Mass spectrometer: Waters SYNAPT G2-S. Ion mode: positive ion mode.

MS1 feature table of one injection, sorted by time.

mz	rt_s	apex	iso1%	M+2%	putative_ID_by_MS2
152.071	147	1.4e4	-	-
146.060	147	1.1e4	-	-
309.142	147	6.4e3	-	-
204.102	147	4.3e3	-	-
174.054	147	4.2e3	-	-
308.148	147	3.8e3	-	-
359.131	147	2.9e3	-	-
286.110	147	2.6e3	-	-
233.080	147	2.2e3	-	-
139.075	147	2.2e3	-	-
302.196	150	3.3e4	-	-
391.099	150	9.9e3	-	-
269.135	150	6.7e3	-	-
346.222	150	4.3e3	-	-
304.117	150	3.3e3	-	-
350.086	150	2.8e3	-	-
165.091	150	2.8e3	-	-
294.169	150	2.5e3	-	-
225.110	155	1.7e5	-	-
135.044	155	1.9e4	-	-
381.117	155	1.7e4	-	-
230.080	155	1.2e4	-	-
239.089	155	1.1e4	-	-
149.096	155	8.4e3	-	-
205.086	155	7.5e3	-	-
195.064	155	5.7e3	-	-
247.093	155	5.4e3	-	-
190.087	155	5.2e3	-	-
264.087	155	4.0e3	-	-
167.107	155	3.5e3	-	-
260.092	155	2.8e3	-	-
107.086	155	2.4e3	-	-
371.130	155	2.3e3	-	-
211.144	159	5.0e4	-	-
288.086	159	5.2e3	-	-
377.084	159	5.1e3	-	-
355.100	159	3.5e3	-	-
369.151	159	3.3e3	-	-
259.097	159	2.7e3	-	-
251.127	159	2.5e3	-	-
346.132	159	2.3e3	-	-
277.143	159	2.1e3	-	-
231.101	159	2.1e3	-	-
238.108	163	3.6e3	-	-
192.103	163	3.1e3	-	-
307.078	167	7.7e4	-	-
374.084	167	5.5e4	-	-
130.065	167	4.2e4	10	-
199.022	167	3.4e4	-	-
176.071	167	2.1e4	-	-
328.212	167	8.1e3	22	-
249.075	167	3.5e3	-	-
105.033	167	3.2e3	-	-
109.065	167	3.1e3	-	-
309.180	167	2.4e3	-	-
175.075	167	2.1e3	-	-
121.065	167	2.1e3	-	-
285.185	170	1.0e5	-	-
148.076	170	7.1e3	-	-
249.111	170	3.6e3	-	-
395.132	170	3.4e3	33	-
239.141	170	2.6e3	-	-
197.131	170	2.5e3	-	-
145.101	170	2.4e3	-	-
131.086	170	2.0e3	-	-
344.207	175	4.2e4	19	-
305.111	175	3.0e4	-	-
221.079	175	9.5e3	-	-
273.189	175	9.1e3	-	-
137.060	175	7.3e3	-	-
383.131	175	6.7e3	28	-
213.112	175	4.0e3	-	-
296.149	175	3.2e3	-	-
274.106	175	3.0e3	-	-
279.132	179	1.2e5	-	-
257.150	179	9.6e4	-	-	C12H21N2O4+
399.125	179	1.6e4	-	-
240.123	179	1.4e4	-	-
208.095	179	1.2e4	-	-
130.050	179	1.0e4	-	-
223.094	179	8.3e3	-	-
407.094	179	6.4e3	-	-
147.078	179	5.6e3	-	-
227.126	179	3.9e3	-	-
359.131	179	3.4e3	-	-
151.076	184	5.3e3	-	-
123.081	184	4.8e3	-	-
209.079	184	4.6e3	-	-
120.081	184	4.4e3	-	-
323.157	184	3.5e3	-	-
207.101	184	3.1e3	-	-
463.120	184	2.1e3	-	-
291.131	187	5.1e3	-	-
367.135	187	3.6e3	-	-
269.149	187	3.4e3	-	-
191.070	192	1.7e4	-	-
235.058	192	8.4e3	-	-
239.089	192	3.1e3	-	-
107.049	192	2.6e3	-	-
272.185	195	9.7e3	-	-
